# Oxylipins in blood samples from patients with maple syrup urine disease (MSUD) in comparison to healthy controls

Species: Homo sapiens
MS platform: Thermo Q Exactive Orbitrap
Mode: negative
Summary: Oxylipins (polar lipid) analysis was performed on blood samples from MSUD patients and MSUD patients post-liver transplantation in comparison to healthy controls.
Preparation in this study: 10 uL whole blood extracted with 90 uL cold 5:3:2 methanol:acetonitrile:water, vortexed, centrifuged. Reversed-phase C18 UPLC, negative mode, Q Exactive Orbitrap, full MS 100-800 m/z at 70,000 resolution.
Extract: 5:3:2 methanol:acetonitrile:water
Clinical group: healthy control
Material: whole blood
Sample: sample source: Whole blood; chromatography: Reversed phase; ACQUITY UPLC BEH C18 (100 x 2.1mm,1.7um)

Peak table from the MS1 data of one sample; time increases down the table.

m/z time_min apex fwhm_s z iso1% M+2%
173.030 3.40 2.7e5 138 - - -
581.241 3.40 1.3e5 3 1 33 -
463.234 3.40 9.9e4 5 1 36 -
146.897 3.40 4.7e4 57 - - -
534.251 3.40 2.1e5 5 - - -
545.205 3.40 1.5e5 5 1 37 -
256.628 3.40 8.7e4 4 - - -
289.625 3.40 8.5e4 4 - - -
587.308 3.40 5.2e4 2 - - -
320.610 3.41 4.8e4 3 - - -
456.218 3.41 4.5e4 3 - - -
495.297 3.42 8.3e4 3 1 37 -
514.275 3.42 6.9e4 4 - - -
160.975 3.43 2.0e5 6 - - -
437.291 3.43 6.6e4 3 - - -
535.254 3.43 6.2e4 5 - - -
627.376 3.43 4.9e4 3 - - -
249.113 3.43 1.2e5 3 - - -
446.172 3.43 9.1e4 4 - - -
391.286 3.43 5.4e4 2 - - -
283.109 3.44 1.1e5 3 - - -
211.134 3.44 9.8e4 4 - - -
222.878 3.44 6.3e4 65 - - -
313.120 3.45 2.6e5 3 1 23 -
580.326 3.45 1.6e5 3 1 29 -
449.150 3.45 5.0e5 3 1 20 -
251.126 3.45 6.5e4 3 - - -
285.126 3.45 6.4e4 5 - - -
335.101 3.45 4.4e4 2 - - -
192.882 3.46 1.5e5 143 - - -
160.892 3.46 5.0e5 180 - - -
159.893 3.46 4.9e5 167 - - -
158.892 3.46 2.9e5 182 - - -
299.187 3.46 4.6e4 15 - - -
155.886 3.46 4.3e4 60 - - -
156.894 3.47 4.9e5 177 - - -
255.121 3.47 1.6e5 3 - - -
556.326 3.48 2.9e5 3 1 30 -
270.208 3.48 1.9e5 3 1 18 -
164.895 3.49 2.9e5 167 - - -
233.079 3.50 9.8e4 4 - - -
188.884 3.50 1.2e5 150 - - -
297.125 3.50 7.5e4 2 - - -
191.107 3.50 6.8e4 7 - - -
321.147 3.51 2.4e5 4 1 18 -
265.108 3.51 8.0e4 5 - - -
255.160 3.51 5.0e5 3 1 15 -
160.975 3.51 1.7e5 61 - - -
277.142 3.51 5.4e4 4 - - -
343.130 3.51 4.4e4 3 - - -
303.669 3.53 3.1e5 3 2 35 -
608.345 3.53 2.2e5 3 1 35 -
309.208 3.53 4.7e4 3 - - -
425.201 3.53 2.6e5 3 1 22 -
625.360 3.53 2.2e5 3 1 42 -
491.193 3.53 7.8e4 2 - - -
498.290 3.53 5.8e4 3 - - -
560.204 3.53 4.7e4 2 - - -
630.327 3.53 4.7e4 2 - - -
174.860 3.54 6.2e4 72 - - -
223.170 3.55 2.7e5 2 1 16 -
459.203 3.55 2.3e5 2 1 32 -
412.271 3.55 1.3e5 2 - - -
269.176 3.55 1.3e5 3 - - -
178.858 3.55 6.9e4 70 - - -
480.258 3.55 5.5e4 2 - - -
309.669 3.56 5.8e4 3 - - -
311.187 3.57 5.4e4 4 - - -
179.859 3.57 4.2e4 69 - - -
611.381 3.57 1.2e5 3 1 40 -
389.270 3.58 1.1e5 3 - - -
265.108 3.58 8.0e4 3 - - -
243.160 3.59 1.3e5 4 - - -
430.297 3.59 2.1e5 2 1 26 -
267.160 3.59 9.0e4 7 - - -
177.859 3.59 7.3e4 65 - - -
433.260 3.59 6.3e4 2 - - -
325.120 3.59 5.9e4 2 - - -
212.849 3.59 5.2e4 72 - - -
197.807 3.59 4.3e4 54 - - -
597.365 3.60 1.1e5 3 1 37 -
601.324 3.61 1.1e5 3 1 34 -
594.225 3.61 5.9e4 2 - - -
567.318 3.62 1.9e5 3 1 38 -
193.883 3.62 8.9e4 127 - - -
294.620 3.62 5.6e4 7 - - -
391.286 3.62 5.5e4 3 - - -
515.122 3.62 7.9e4 3 - - -
527.191 3.63 1.0e5 3 1 30 -
476.201 3.63 8.1e4 3 - - -
453.232 3.63 4.8e4 6 - - -
319.166 3.63 4.5e4 3 - - -
376.200 3.64 8.9e4 3 2 54 -
176.858 3.64 5.0e4 70 - - -
321.148 3.64 3.3e5 3 1 18 -
239.129 3.64 2.4e5 3 1 13 -
283.109 3.64 1.3e5 3 - - -
195.138 3.64 1.2e5 3 - - -
234.064 3.64 7.7e4 20 - - -
309.208 3.64 4.3e4 6 - - -
199.170 3.65 2.6e5 2 1 15 -
388.271 3.65 1.7e5 2 - - -
456.259 3.65 8.7e4 2 - - -
466.258 3.65 8.1e4 2 - - -
188.092 3.65 4.6e4 2 - - -
580.327 3.65 4.3e4 2 - - -
309.171 3.66 4.8e4 3 - - -
625.360 3.67 7.1e4 4 1 39 -
301.121 3.68 1.9e5 4 1 13 -
517.138 3.68 4.3e4 2 - - -
433.281 3.68 4.2e4 2 - - -
516.295 3.69 4.0e5 2 1 29 -
506.266 3.69 7.3e4 2 - - -
584.282 3.69 7.2e4 2 - - -
484.284 3.69 6.3e4 2 - - -
567.318 3.70 2.1e5 3 1 33 -
419.229 3.70 5.0e4 2 - - -
283.145 3.70 4.8e4 2 - - -
300.201 3.70 2.3e5 2 1 18 -
346.178 3.70 1.2e5 2 - - -
368.188 3.70 8.2e4 2 - - -
253.145 3.71 1.8e5 4 - - -
511.234 3.71 1.5e5 7 1 27 -
329.234 3.71 1.4e5 4 1 20 -
265.108 3.72 9.9e4 2 - - -
578.311 3.72 6.8e4 2 - - -
351.218 3.72 4.2e4 8 - - -
227.165 3.72 4.1e5 5 1 15 -
167.107 3.72 2.5e5 3 - - -
534.365 3.72 1.2e5 2 1 30 -
128.009 3.72 9.8e4 153 - - -
495.279 3.72 6.3e4 3 - - -
236.105 3.73 2.2e5 2 - - -
580.326 3.73 2.1e5 3 1 29 -
449.174 3.73 2.1e5 3 1 25 29
609.236 3.73 1.9e5 6 1 43 -
221.154 3.73 1.8e5 2 - - -
361.164 3.73 1.8e5 3 1 22 -
163.076 3.73 1.4e5 3 - - -
211.134 3.73 1.1e5 3 - - -
180.859 3.73 9.3e4 78 - - -
143.011 3.73 7.6e4 137 - - -
611.381 3.73 6.6e4 4 1 37 -
249.153 3.73 4.4e4 13 - - -
227.129 3.74 1.2e5 3 - - -
526.260 3.74 9.2e4 5 - - -
220.146 3.74 6.6e4 3 - - -
368.977 3.75 4.7e5 3 1 9 -
412.967 3.75 4.5e5 3 1 8 -
594.225 3.75 9.7e4 2 - - -
183.138 3.75 9.3e4 3 - - -
309.171 3.75 7.4e4 3 - - -
315.137 3.75 7.3e4 2 - - -
475.198 3.76 3.8e5 5 1 28 -
331.177 3.76 8.9e4 2 2 39 -
279.158 3.76 8.3e4 2 - - -
663.360 3.76 5.4e4 2 - - -
328.162 3.76 4.2e5 3 2 38 -
269.131 3.76 7.8e4 6 - - -
445.296 3.76 7.0e4 3 - - -
305.176 3.76 5.9e4 2 - - -
705.329 3.76 4.5e4 2 - - -
297.125 3.76 4.2e4 2 - - -
492.274 3.77 8.3e4 3 - - -
394.297 3.77 6.9e4 2 - - -
255.122 3.77 5.3e4 3 - - -
426.266 3.77 4.7e4 2 - - -
455.248 3.78 4.1e5 3 1 28 -
431.317 3.78 1.9e5 2 1 23 -
295.155 3.78 6.9e4 3 - - -
326.216 3.78 6.2e4 2 - - -
604.327 3.78 5.1e4 2 - - -
437.291 3.78 2.3e5 3 1 26 -
343.213 3.79 1.7e5 2 1 18 -
258.153 3.79 1.3e5 3 - - -
459.273 3.79 6.4e4 3 - - -
395.244 3.79 4.4e4 2 - - -
447.261 3.79 4.2e4 2 - - -
155.107 3.80 5.6e4 3 - - -
147.117 3.80 5.4e4 2 - - -
341.234 3.80 4.5e4 6 - - -
391.286 3.80 4.3e5 3 1 26 -
323.163 3.80 2.5e5 3 1 15 -
580.326 3.80 1.2e5 3 1 33 -
225.186 3.82 3.7e5 2 1 16 -
414.286 3.82 2.0e5 2 1 26 -
516.295 3.82 2.0e5 2 1 30 -
281.176 3.82 1.0e5 10 1 25 -
607.349 3.82 7.4e4 3 - - -
516.274 3.82 6.7e4 2 - - -
482.272 3.82 6.7e4 2 - - -
578.311 3.82 6.5e4 2 - - -
144.102 3.82 4.6e4 2 - - -
431.140 3.82 3.3e5 3 1 21 -
327.136 3.82 1.0e5 3 - - -
389.270 3.82 4.9e4 2 - - -
481.281 3.83 1.3e5 3 - - -
243.197 3.84 1.9e5 3 1 14 -
451.171 3.84 1.2e5 9 - - -
237.150 3.84 1.1e5 2 - - -
